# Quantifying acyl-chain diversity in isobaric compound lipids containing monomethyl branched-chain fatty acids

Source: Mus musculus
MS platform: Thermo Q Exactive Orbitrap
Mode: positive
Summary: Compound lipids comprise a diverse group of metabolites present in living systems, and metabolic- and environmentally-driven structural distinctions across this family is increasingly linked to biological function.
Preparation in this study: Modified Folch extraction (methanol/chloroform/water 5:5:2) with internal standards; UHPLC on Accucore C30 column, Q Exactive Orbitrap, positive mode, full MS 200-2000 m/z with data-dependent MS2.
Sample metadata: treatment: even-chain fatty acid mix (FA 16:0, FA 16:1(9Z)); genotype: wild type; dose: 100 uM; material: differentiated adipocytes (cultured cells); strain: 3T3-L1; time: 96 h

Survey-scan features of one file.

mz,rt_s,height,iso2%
794.722,1916,1.1e6,-
878.814,1916,1.0e6,27
864.800,1916,9.2e5,-
810.753,1916,8.0e5,-
806.723,1916,7.4e5,-
874.785,1916,6.9e5,-
792.706,1916,6.6e5,-
796.737,1916,6.0e5,-
904.831,1916,5.5e5,-
890.817,1916,5.4e5,-
892.831,1916,4.7e5,-
906.846,1916,4.1e5,-
832.738,1916,3.6e5,-
825.694,1916,3.5e5,-
902.816,1916,3.5e5,-
860.769,1916,3.4e5,-
